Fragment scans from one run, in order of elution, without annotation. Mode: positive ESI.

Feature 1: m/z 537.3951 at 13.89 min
LARGE: [537.3933]
SMALL: [88.1133 / 147.0699 / 148.0669 / 281.0506 / 282.0505 / 326.9636 / 416.0359 / 459.1988 / 477.0858 / 477.2069 / 504.1042 / 520.1422]

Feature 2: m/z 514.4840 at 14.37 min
LARGE: [88.1135 / 413.2645 / 514.4809]
SMALL: [59.0639 / 102.1310 / 429.2463]

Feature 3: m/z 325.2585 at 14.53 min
LARGE: [88.1132 / 208.1645 / 220.9704 / 238.1566 / 264.9437 / 265.0346 / 283.1425 / 307.1799]
SMALL: [59.0634 / 98.9792 / 139.0138 / 140.0725 / 183.0046 / 222.9860 / 238.1409 / 239.9919 / 242.1966 / 265.0109 / 265.0253 / 265.0965 / 265.9705 / 266.9635]

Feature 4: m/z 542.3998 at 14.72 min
LARGE: [507.3354 / 542.4067]
SMALL: [88.1131 / 196.9704 / 225.0045 / 235.0281 / 525.3607]

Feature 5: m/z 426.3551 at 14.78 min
LARGE: [88.1138 / 426.3557]
SMALL: [100.1126 / 102.1262 / 102.1319 / 336.8663 / 366.0252 / 366.1116]

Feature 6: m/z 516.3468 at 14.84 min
LARGE: [516.3535]
SMALL: [121.0657 / 209.1156 / 233.1927 / 359.1993 / 471.3413]

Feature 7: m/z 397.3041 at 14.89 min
LARGE: [88.1140 / 216.9506 / 256.9662 / 258.9366 / 276.9500 / 285.1721 / 336.9670]
SMALL: [59.0621 / 102.1310 / 128.9526 / 173.0374 / 336.9106 / 337.0298 / 337.0699 / 339.1459 / 339.1591 / 378.9065 / 380.2209]

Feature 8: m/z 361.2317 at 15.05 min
LARGE: [240.9865 / 361.2348]
SMALL: [98.9773 / 105.0339 / 127.0408 / 128.9529 / 146.0537 / 154.9343 / 163.0586 / 163.0758 / 164.0779 / 180.9793 / 240.9270 / 240.9592 / 256.9987 / 278.9548 / 298.9042 / 300.8882 / 300.9416 / 301.0168 / 301.0416 / 326.1133]

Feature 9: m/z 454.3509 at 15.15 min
LARGE: [413.2657 / 454.3555]
SMALL: [88.1135 / 102.1286 / 237.0079 / 263.0168 / 301.1350 / 311.1213 / 333.0200 / 334.1345 / 394.1671]

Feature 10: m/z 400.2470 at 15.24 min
LARGE: [88.1141 / 271.1537 / 327.2017 / 339.9737 / 383.2784]
SMALL: [73.0306 / 89.0605 / 121.0653 / 133.0878 / 205.1079 / 209.1179 / 235.9405 / 256.9655 / 257.9615 / 276.9522 / 279.9235 / 339.9269 / 339.9933 / 355.1968]

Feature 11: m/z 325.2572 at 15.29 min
LARGE: [88.1131 / 223.1065 / 238.1583 / 242.1890 / 264.9870 / 265.0015 / 325.2620]
SMALL: [59.0606 / 84.0832 / 204.9395 / 208.1703 / 242.1530 / 264.9569 / 283.1643]

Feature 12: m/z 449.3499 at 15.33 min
LARGE: [59.0632 / 328.9923]
SMALL: [102.1313 / 103.1336 / 128.9545 / 337.1607 / 345.0194 / 354.9459 / 367.1115 / 371.9518 / 387.0776 / 388.9937 / 389.0508 / 389.0869]

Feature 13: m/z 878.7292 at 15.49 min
LARGE: [579.5272 / 605.5452 / 878.7268]
SMALL: [577.5175 / 578.5189 / 603.5434 / 604.5371]

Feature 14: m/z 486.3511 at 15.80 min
LARGE: [486.3449]
SMALL: [88.1131 / 121.0664 / 269.1045 / 354.0851]

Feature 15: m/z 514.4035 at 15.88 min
LARGE: [88.1126 / 413.2659]
SMALL: [88.1201]

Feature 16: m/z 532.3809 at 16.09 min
LARGE: [515.4095 / 532.3847]
SMALL: [143.0163 / 277.2195 / 329.2156 / 403.2234 / 515.3544]

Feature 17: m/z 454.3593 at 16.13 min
LARGE: [413.2666 / 454.3567]
SMALL: [88.1134 / 237.0053 / 263.0187]

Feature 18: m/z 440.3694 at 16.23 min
LARGE: [88.1130 / 259.9384 / 440.3688]
SMALL: [102.1293 / 180.9808 / 256.9616 / 319.9924 / 380.0493]

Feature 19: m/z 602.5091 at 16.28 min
LARGE: [88.1131 / 602.5154]
SMALL: [102.1284 / 177.1199 / 212.1186 / 330.1599 / 417.2572 / 436.2268 / 501.3443 / 515.3331 / 517.1963 / 520.2469 / 525.1599 / 525.1987 / 525.2209 / 537.2522 / 542.2172 / 555.2689 / 566.4342 / 584.3179 / 585.3180 / 585.3436]

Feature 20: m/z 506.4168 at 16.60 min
LARGE: [88.1135 / 116.1452 / 506.4241]
SMALL: [102.1273]

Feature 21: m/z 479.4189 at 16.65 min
LARGE: [88.1135 / 89.1169]
SMALL: [413.2646]

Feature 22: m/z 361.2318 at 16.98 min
LARGE: [240.9859 / 361.2351]
SMALL: [88.1134 / 98.9771 / 128.0422 / 128.9547 / 154.9334 / 163.0689 / 164.0671 / 164.0802 / 180.9782 / 198.9603 / 240.9103 / 257.0040 / 278.9553 / 300.8802 / 300.9294 / 300.9601 / 300.9940 / 301.0403 / 301.0699 / 301.1410]

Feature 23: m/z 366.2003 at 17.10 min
LARGE: [88.1128 / 279.0929 / 366.1974]
SMALL: [201.0454 / 203.0526 / 314.9278]

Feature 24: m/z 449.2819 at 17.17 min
LARGE: [59.0632 / 449.2866]
SMALL: [344.9727 / 344.9910 / 405.0331]

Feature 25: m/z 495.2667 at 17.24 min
LARGE: [413.2659]
SMALL: [102.1287 / 103.1341 / 216.9534 / 301.1361 / 314.9316 / 316.8984 / 374.9130 / 374.9457 / 407.0054 / 434.9195 / 434.9816 / 450.9816]

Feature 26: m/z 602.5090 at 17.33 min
LARGE: [88.1133 / 602.5113]
SMALL: [212.1172 / 413.2668 / 417.2632 / 482.2291 / 525.2072 / 525.2379]

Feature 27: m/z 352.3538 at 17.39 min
LARGE: [352.3579]
SMALL: [59.0637 / 74.0969 / 84.0828 / 86.0990 / 88.1132 / 102.1290 / 127.0840 / 197.1278 / 204.1368 / 231.9175 / 231.9317 / 269.1605 / 274.9268 / 279.0893 / 291.9702 / 292.0522 / 335.2112 / 335.2848]

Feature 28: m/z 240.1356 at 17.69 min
LARGE: [127.0870 / 195.1221 / 223.1160 / 240.1348]
SMALL: [73.0311 / 85.0414 / 89.0614 / 133.0856 / 151.0959 / 180.9783 / 198.0845]

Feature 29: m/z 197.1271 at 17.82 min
LARGE: [113.0359 / 113.0410 / 155.0822 / 155.1179 / 180.0882 / 182.1092]
SMALL: [57.0712]

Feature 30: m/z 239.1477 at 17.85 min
LARGE: [105.0347 / 239.1474]
SMALL: [110.0254 / 163.0759 / 170.0884]

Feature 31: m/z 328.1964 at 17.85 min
LARGE: [98.9905 / 283.1667 / 311.1660 / 328.1949]
SMALL: [73.0285 / 89.0583 / 89.0673 / 195.1194 / 252.0051 / 293.1620]

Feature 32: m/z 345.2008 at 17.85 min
LARGE: [328.0842 / 345.2050]
SMALL: [98.9828 / 164.9285 / 174.9981 / 328.0131]

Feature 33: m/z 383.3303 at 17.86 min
LARGE: [383.3304]
SMALL: [88.1201 / 112.9245 / 127.0882 / 130.9308 / 158.9038 / 164.9232 / 304.9049]

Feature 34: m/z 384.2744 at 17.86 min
LARGE: [255.1204 / 384.2747]
SMALL: [57.0716 / 121.0635 / 227.1342 / 263.9283 / 367.2581]

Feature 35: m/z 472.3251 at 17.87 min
LARGE: [315.1789 / 427.3074 / 472.3317]
SMALL: [88.1154 / 277.2217]

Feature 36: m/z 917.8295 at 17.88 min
LARGE: [917.8293]
SMALL: [59.0628 / 59.0673]

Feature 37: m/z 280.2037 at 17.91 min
LARGE: [98.9761 / 99.9792 / 158.9945 / 159.0323 / 160.0018 / 160.0375 / 201.0468 / 202.0504 / 220.0936 / 238.1545 / 280.2002]
SMALL: [88.1127 / 113.0583 / 149.0234 / 150.0267 / 179.0726 / 196.1040 / 210.1242 / 219.0840 / 220.0559 / 252.1682 / 263.1476]

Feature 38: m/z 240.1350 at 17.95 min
LARGE: [127.0842 / 133.0842 / 195.1254 / 223.1223]
SMALL: [73.0333]

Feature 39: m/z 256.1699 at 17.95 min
LARGE: [84.0838 / 89.0655 / 163.0739 / 214.1537 / 239.1247 / 239.1402 / 239.1527]
SMALL: [59.0517 / 77.0450 / 105.0348 / 127.0921 / 133.0849]

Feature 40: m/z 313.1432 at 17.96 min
LARGE: [91.0561 / 149.0234 / 313.1420]
SMALL: [183.0986 / 205.0924 / 252.9368 / 296.1406]

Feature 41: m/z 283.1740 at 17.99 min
LARGE: [102.9687 / 114.9648 / 162.9885 / 163.0291 / 223.0773 / 283.1735]
SMALL: [100.9868 / 171.0346 / 222.9432 / 227.0961]

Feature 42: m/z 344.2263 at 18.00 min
LARGE: [98.9845 / 174.9918 / 251.0045 / 327.0090 / 327.0802]
SMALL: [77.0401 / 153.0723 / 215.0215 / 233.0368 / 233.0463 / 251.0406 / 327.1891 / 327.2156]

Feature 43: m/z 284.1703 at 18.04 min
LARGE: [89.0592 / 133.0845 / 239.1451 / 267.1458 / 284.1717]
SMALL: [73.0316 / 177.1179 / 207.1207]

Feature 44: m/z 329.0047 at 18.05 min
LARGE: [98.9885 / 174.9866 / 329.0083]
SMALL: [98.9813 / 252.9985]

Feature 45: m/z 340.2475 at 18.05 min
LARGE: [211.0959 / 340.2472]
SMALL: [57.0720 / 73.0326 / 98.9774 / 155.0912 / 213.1202 / 239.1237 / 280.0706]

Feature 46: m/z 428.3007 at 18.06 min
LARGE: [428.3020]
SMALL: [57.0747 / 73.0308 / 88.1128 / 100.1184 / 102.1300 / 102.1346 / 271.1587 / 277.2222 / 299.1649 / 304.0686 / 367.9249]

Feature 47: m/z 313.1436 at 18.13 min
LARGE: [91.0554 / 149.0235 / 205.0865 / 240.1563 / 313.1483]
SMALL: [73.0262 / 88.1132 / 112.9246 / 121.0256 / 133.0874 / 184.1026 / 186.8860 / 216.9449 / 234.8989 / 239.0712 / 252.9760 / 268.8752 / 294.8801]

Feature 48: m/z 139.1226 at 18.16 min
LARGE: [97.0775 / 139.1241]
SMALL: [56.0597 / 68.0511 / 97.0434 / 109.0726 / 121.0446 / 122.0921 / 123.0930]

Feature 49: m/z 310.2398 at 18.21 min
LARGE: [117.0213 / 293.1161 / 293.1796]
SMALL: [88.1162]

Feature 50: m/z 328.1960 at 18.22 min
LARGE: [98.9850 / 283.1732 / 311.1693 / 328.1934]
SMALL: [73.0353 / 89.0588 / 98.9796 / 133.0893 / 174.9906 / 177.1294 / 209.0745 / 215.0256 / 250.9957 / 252.0153]

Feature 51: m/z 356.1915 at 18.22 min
LARGE: [227.1268 / 283.1713 / 311.1681 / 356.1946]
SMALL: [73.0316 / 89.0598 / 121.0642 / 133.0866 / 159.1285 / 165.0921]

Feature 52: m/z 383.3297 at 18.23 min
LARGE: [130.9333 / 172.9816 / 322.9919 / 383.3321]
SMALL: [112.9235 / 157.1027 / 158.9224 / 174.9206 / 180.9803 / 200.9328 / 202.9739 / 216.9683 / 218.9433 / 218.9552 / 256.9631 / 261.0247 / 262.9543 / 263.0296 / 278.9980 / 321.0188 / 322.9586 / 339.0034]

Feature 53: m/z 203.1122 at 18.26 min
LARGE: [83.0000 / 101.0100 / 143.0578 / 203.1105]
SMALL: [101.9526 / 116.0746 / 143.0217]

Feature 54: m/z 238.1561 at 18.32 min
LARGE: [175.0979 / 196.1429 / 238.1569]
SMALL: [73.0315 / 84.0823 / 86.0678 / 87.0421 / 87.0500 / 88.1112 / 98.9733 / 113.0324 / 131.0356 / 136.9236 / 154.1031 / 159.0360 / 160.0324 / 177.9528 / 196.1073 / 196.9154 / 221.1320 / 221.1508]

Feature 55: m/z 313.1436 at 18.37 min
LARGE: [91.0555 / 149.0241 / 205.0870 / 313.1459]
SMALL: [183.1021 / 184.1051 / 239.0702 / 240.1539]

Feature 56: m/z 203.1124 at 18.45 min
LARGE: [83.0000 / 101.0099 / 143.0541 / 203.1141]
SMALL: [97.0510 / 143.0227 / 161.0665 / 161.9683]

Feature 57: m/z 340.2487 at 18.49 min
LARGE: [211.0963 / 340.2478]
SMALL: [57.0716 / 73.0298 / 88.1146 / 98.9780 / 102.1275 / 154.9346 / 158.9966 / 159.0376 / 159.9997 / 213.1258 / 217.9565 / 219.0216 / 220.0337 / 220.0547 / 256.9671 / 257.9703 / 323.1720]

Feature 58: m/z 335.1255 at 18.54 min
LARGE: [256.9641 / 335.1254]
SMALL: [84.0830 / 98.9725 / 154.9385 / 176.9321 / 196.9789 / 214.9488 / 215.0242 / 216.9499 / 232.8748 / 252.1629 / 256.9902 / 257.0137 / 272.8555 / 274.8907 / 274.9103 / 274.9337 / 275.0748 / 292.8403 / 316.9167 / 316.9508]

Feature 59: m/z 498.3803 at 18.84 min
LARGE: [88.1135 / 344.9418 / 372.9703 / 498.3827]
SMALL: [378.0199 / 463.1129]

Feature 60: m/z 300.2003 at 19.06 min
LARGE: [180.9784 / 283.1751]
SMALL: [88.1140 / 89.0599 / 96.9529 / 98.9757 / 114.9583 / 130.9423 / 133.0860 / 177.1189 / 187.0019 / 187.9973 / 214.9619 / 240.9899]

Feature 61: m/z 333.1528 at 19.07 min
LARGE: [194.9066 / 314.8531 / 333.1529]
SMALL: [98.9823 / 143.0895 / 176.9931 / 188.8876 / 194.9301 / 206.9105 / 212.9180 / 212.9513 / 230.8950 / 244.9701 / 254.8867 / 272.8230 / 272.8941 / 314.9980 / 316.1563]

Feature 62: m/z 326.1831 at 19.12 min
LARGE: [88.1136 / 326.1805]
SMALL: [73.0296 / 87.0481 / 175.0932 / 309.2277]

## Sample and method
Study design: Study of how chronic exercise training and an acute exercise session affect metabolic risk factors and adipose tissue in overweight adults. Adipose tissue was sampled before and one hour after a 1 h exercise session. Pooled plasma, lipid standards and experiment pools serve as controls.
Sample: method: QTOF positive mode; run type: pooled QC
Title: Metabolomics Workbench ST000777 - GNPS - Metabolic Adaptations to Chronic and Acute Exercise in Overweight Adults (ATX-Study) preliminary data
